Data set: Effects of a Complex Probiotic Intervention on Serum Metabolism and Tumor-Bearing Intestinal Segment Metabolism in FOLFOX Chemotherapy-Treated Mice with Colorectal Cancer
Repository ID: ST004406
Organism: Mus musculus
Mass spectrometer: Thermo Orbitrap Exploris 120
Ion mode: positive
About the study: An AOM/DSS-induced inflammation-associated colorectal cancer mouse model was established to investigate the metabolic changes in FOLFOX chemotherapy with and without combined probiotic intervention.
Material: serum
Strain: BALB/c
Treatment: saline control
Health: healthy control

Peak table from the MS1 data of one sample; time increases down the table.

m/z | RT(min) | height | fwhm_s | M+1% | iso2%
388.254 | 2.05 | 2.8e5 | 15 | - | -
737.580 | 2.05 | 2.6e5 | 3 | - | -
300.217 | 2.05 | 2.4e5 | 3 | - | -
92.037 | 2.05 | 2.1e5 | 34 | - | -
788.545 | 2.05 | 1.9e5 | 4 | - | -
158.060 | 2.05 | 1.9e5 | 8 | - | -
188.023 | 2.05 | 1.6e5 | 5 | - | -
310.201 | 2.05 | 1.5e5 | 3 | - | -
327.200 | 2.05 | 1.3e5 | 5 | - | -
412.306 | 2.06 | 1.6e6 | 3 | 22 | -
169.076 | 2.06 | 1.3e6 | 17 | - | -
479.229 | 2.06 | 8.6e5 | 5 | 25 | -
248.168 | 2.06 | 8.4e5 | 3 | - | -
114.066 | 2.06 | 6.4e5 | 35 | - | -
694.422 | 2.06 | 6.3e5 | 9 | 67 | -
171.092 | 2.06 | 5.0e5 | 17 | - | -
130.065 | 2.06 | 4.9e5 | 20 | - | -
452.277 | 2.06 | 4.2e5 | 3 | - | -
231.141 | 2.06 | 3.8e5 | 3 | - | -
584.258 | 2.06 | 3.8e5 | 7 | - | -
100.039 | 2.06 | 3.7e5 | 20 | - | -
806.569 | 2.06 | 3.3e5 | 5 | 61 | -
211.039 | 2.06 | 3.2e5 | 7 | - | -
101.071 | 2.06 | 2.6e5 | 33 | - | -
210.110 | 2.06 | 2.5e5 | 3 | - | -
128.071 | 2.06 | 2.4e5 | 33 | - | -
588.365 | 2.06 | 2.3e5 | 5 | - | -
129.102 | 2.06 | 2.1e5 | 15 | - | -
186.066 | 2.06 | 1.6e5 | 18 | - | -
526.351 | 2.06 | 1.3e5 | 3 | - | -
438.298 | 2.06 | 1.3e5 | 3 | - | -
288.217 | 2.07 | 3.0e6 | 3 | 16 | -
358.259 | 2.07 | 1.8e6 | 3 | 21 | -
452.313 | 2.07 | 6.7e5 | 3 | 31 | -
159.076 | 2.07 | 4.7e5 | 9 | - | -
658.287 | 2.07 | 4.1e5 | 4 | 40 | -
279.159 | 2.07 | 4.1e5 | 37 | - | -
672.910 | 2.07 | 3.6e5 | 8 | 51 | -
177.066 | 2.07 | 3.3e5 | 28 | - | -
381.253 | 2.07 | 3.2e5 | 4 | - | -
116.071 | 2.07 | 2.6e5 | 34 | - | -
920.586 | 2.07 | 1.8e5 | 3 | - | -
151.062 | 2.07 | 1.4e5 | 33 | - | -
184.003 | 2.07 | 1.4e5 | 11 | - | -
102.055 | 2.07 | 1.4e5 | 32 | - | -
199.180 | 2.07 | 1.3e5 | 34 | - | -
90.055 | 2.07 | 1.0e5 | 22 | - | -
584.335 | 2.08 | 2.6e6 | 3 | 33 | 10
440.313 | 2.08 | 1.9e6 | 3 | 26 | -
128.082 | 2.08 | 7.5e5 | 27 | - | -
462.334 | 2.08 | 6.1e5 | 3 | 28 | -
476.308 | 2.08 | 3.0e5 | 5 | - | -
130.159 | 2.08 | 2.5e5 | 27 | - | -
188.082 | 2.08 | 1.8e5 | 33 | - | -
606.320 | 2.08 | 1.8e5 | 3 | - | -
196.080 | 2.08 | 1.5e5 | 3 | - | -
606.369 | 2.08 | 1.5e5 | 5 | - | -
539.355 | 2.08 | 1.4e5 | 5 | - | -
170.012 | 2.08 | 1.1e5 | 5 | - | -
410.290 | 2.08 | 1.0e5 | 3 | - | -
135.044 | 2.08 | 8.4e4 | 19 | - | -
107.967 | 2.08 | 8.2e4 | 28 | - | -
359.125 | 2.08 | 7.4e4 | 8 | - | -
96.922 | 2.08 | 7.3e4 | 8 | - | -
702.534 | 2.08 | 7.0e4 | 10 | - | -
226.180 | 2.08 | 6.3e4 | 31 | - | -
240.102 | 2.09 | 2.2e6 | 4 | 16 | -
388.306 | 2.09 | 1.7e6 | 3 | 23 | -
118.032 | 2.09 | 1.3e6 | 17 | 4 | -
583.255 | 2.09 | 1.1e6 | 7 | - | -
85.076 | 2.09 | 7.6e5 | 16 | - | -
297.144 | 2.09 | 6.7e5 | 2 | - | -
552.403 | 2.09 | 5.6e5 | 3 | 35 | -
274.274 | 2.09 | 5.0e5 | 33 | - | -
97.076 | 2.09 | 3.4e5 | 33 | - | -
84.044 | 2.09 | 2.2e5 | 32 | - | -
145.076 | 2.09 | 2.2e5 | 24 | - | -
352.151 | 2.09 | 2.1e5 | 5 | - | -
111.092 | 2.09 | 2.0e5 | 34 | - | -
162.066 | 2.09 | 1.8e5 | 20 | - | -
161.071 | 2.09 | 1.7e5 | 19 | - | -
170.079 | 2.09 | 1.5e5 | 16 | - | -
149.071 | 2.09 | 1.3e5 | 31 | - | -
128.143 | 2.09 | 9.7e4 | 7 | - | -
314.092 | 2.09 | 9.4e4 | 3 | - | -
290.269 | 2.09 | 8.9e4 | 31 | - | -
115.050 | 2.09 | 8.7e4 | 18 | - | -
112.896 | 2.09 | 8.5e4 | 18 | - | -
585.260 | 2.09 | 8.1e4 | 3 | - | -
132.077 | 2.09 | 7.9e4 | 17 | - | -
88.051 | 2.09 | 7.8e4 | 22 | - | -
244.191 | 2.09 | 6.9e4 | 14 | - | -
106.040 | 2.09 | 5.9e4 | 27 | - | -
332.218 | 2.10 | 6.1e5 | 3 | - | -
534.319 | 2.10 | 5.9e5 | 3 | 26 | -
286.201 | 2.10 | 5.8e5 | 5 | 15 | -
598.290 | 2.10 | 2.9e5 | 5 | - | -
248.132 | 2.10 | 2.1e5 | 6 | - | -
356.243 | 2.10 | 1.1e5 | 4 | - | -
215.064 | 2.10 | 8.4e4 | 8 | - | -
124.039 | 2.10 | 8.2e4 | 5 | - | -
556.443 | 2.10 | 7.2e4 | 17 | - | -
169.170 | 2.10 | 6.5e4 | 41 | - | -
233.092 | 2.10 | 5.7e4 | 16 | - | -
246.197 | 2.10 | 5.6e4 | 25 | - | -
166.061 | 2.10 | 5.2e4 | 16 | - | -
384.274 | 2.12 | 1.9e6 | 3 | 22 | -
279.134 | 2.12 | 1.1e6 | 3 | - | -
319.126 | 2.12 | 6.7e5 | 3 | - | -
716.436 | 2.12 | 5.1e5 | 12 | 73 | -
335.100 | 2.12 | 4.2e5 | 3 | - | -
141.066 | 2.12 | 5.7e4 | 29 | - | -
562.350 | 2.13 | 9.8e5 | 4 | 30 | 12
180.066 | 2.13 | 9.4e5 | 3 | 9 | -
122.071 | 2.13 | 3.9e5 | 25 | - | -
536.371 | 2.13 | 3.8e5 | 3 | - | -
258.108 | 2.13 | 3.6e5 | 3 | - | -
126.066 | 2.13 | 2.9e5 | 5 | - | -
206.117 | 2.13 | 1.5e5 | 5 | - | -
549.320 | 2.13 | 1.2e5 | 3 | - | -
296.064 | 2.13 | 1.0e5 | 3 | - | -
121.065 | 2.13 | 9.7e4 | 3 | - | -
276.090 | 2.13 | 7.4e4 | 6 | - | -
126.074 | 2.13 | 7.0e4 | 25 | - | -
512.371 | 2.14 | 1.3e6 | 3 | - | -
738.449 | 2.14 | 4.5e5 | 11 | 69 | -
578.322 | 2.14 | 4.0e5 | 3 | - | -
143.082 | 2.14 | 2.3e5 | 32 | - | -
510.320 | 2.14 | 2.1e5 | 4 | - | -
550.315 | 2.14 | 1.5e5 | 3 | - | -
137.107 | 2.14 | 1.4e5 | 31 | - | -
273.181 | 2.14 | 7.6e4 | 3 | - | -
206.093 | 2.14 | 6.5e4 | 30 | - | -
352.321 | 2.14 | 5.4e4 | 23 | - | -
500.277 | 2.15 | 3.8e5 | 4 | - | -
186.112 | 2.15 | 3.7e5 | 6 | - | -
135.092 | 2.15 | 1.8e5 | 14 | - | -
158.129 | 2.15 | 1.7e5 | 33 | - | -
382.259 | 2.15 | 1.6e5 | 3 | - | -
532.337 | 2.15 | 9.4e4 | 4 | - | -
147.055 | 2.15 | 9.1e4 | 21 | - | -
638.500 | 2.15 | 8.6e4 | 7 | - | -
299.118 | 2.15 | 8.2e4 | 3 | - | -
536.335 | 2.16 | 1.1e6 | 6 | 26 | -
526.350 | 2.16 | 3.3e5 | 3 | - | -
274.201 | 2.16 | 2.6e5 | 4 | - | -
600.330 | 2.16 | 1.3e5 | 4 | - | -
257.074 | 2.16 | 1.3e5 | 4 | - | -
216.113 | 2.16 | 1.3e5 | 3 | - | -
199.087 | 2.16 | 1.0e5 | 3 | - | -
748.912 | 2.16 | 5.2e4 | 3 | - | -
160.133 | 2.17 | 1.5e6 | 4 | 8 | -
360.275 | 2.17 | 1.2e6 | 3 | 21 | -
760.462 | 2.17 | 3.5e5 | 11 | 75 | -
508.340 | 2.17 | 2.8e5 | 4 | - | -
273.048 | 2.17 | 2.0e5 | 4 | - | -
284.186 | 2.17 | 6.6e4 | 4 | - | -
187.087 | 2.17 | 5.3e4 | 5 | - | -
358.259 | 2.19 | 9.7e5 | 3 | - | -
150.064 | 2.19 | 5.2e5 | 28 | - | -
333.171 | 2.19 | 5.1e5 | 4 | 21 | -
316.145 | 2.19 | 4.5e5 | 4 | 18 | -
189.113 | 2.19 | 1.9e5 | 9 | - | -
203.022 | 2.19 | 1.2e5 | 4 | - | -
237.133 | 2.19 | 8.0e4 | 4 | - | -
303.142 | 2.19 | 7.9e4 | 3 | - | -
281.160 | 2.19 | 6.9e4 | 3 | - | -
761.966 | 2.19 | 5.2e4 | 6 | - | -
534.318 | 2.20 | 5.5e5 | 4 | - | -
538.351 | 2.20 | 4.9e5 | 3 | - | -
99.092 | 2.20 | 3.1e5 | 12 | - | -
550.291 | 2.20 | 2.1e5 | 4 | 27 | -
259.115 | 2.20 | 1.6e5 | 4 | - | -
166.038 | 2.20 | 1.6e5 | 28 | - | -
224.074 | 2.20 | 1.5e5 | 4 | - | -
139.048 | 2.20 | 1.4e5 | 23 | - | -
761.465 | 2.20 | 1.3e5 | 11 | - | -
101.107 | 2.20 | 7.5e4 | 15 | - | -
642.154 | 2.20 | 6.6e4 | 6 | - | -
588.293 | 2.20 | 5.5e4 | 10 | - | -
498.319 | 2.21 | 9.2e5 | 3 | - | -
782.475 | 2.21 | 2.8e5 | 10 | 83 | -
237.149 | 2.21 | 1.1e5 | 3 | - | -
179.118 | 2.21 | 1.0e5 | 33 | - | -
140.082 | 2.21 | 9.6e4 | 30 | - | -
215.089 | 2.21 | 5.9e4 | 6 | - | -
113.107 | 2.21 | 5.1e4 | 26 | - | -
146.027 | 2.22 | 1.9e6 | 4 | 6 | 4
576.330 | 2.22 | 4.2e5 | 4 | 33 | -
202.098 | 2.22 | 3.2e5 | 5 | - | -
804.488 | 2.22 | 2.1e5 | 10 | - | -
376.142 | 2.22 | 1.5e5 | 5 | - | -
158.027 | 2.22 | 9.6e4 | 3 | - | -
125.071 | 2.23 | 9.1e5 | 33 | - | -
185.071 | 2.23 | 3.7e5 | 5 | 15 | -
527.661 | 2.23 | 2.5e5 | 6 | 68 | -
180.102 | 2.23 | 1.8e5 | 7 | - | -
512.986 | 2.23 | 1.7e5 | 6 | 65 | -
340.137 | 2.23 | 1.4e5 | 3 | - | -
578.346 | 2.23 | 1.3e5 | 3 | - | -
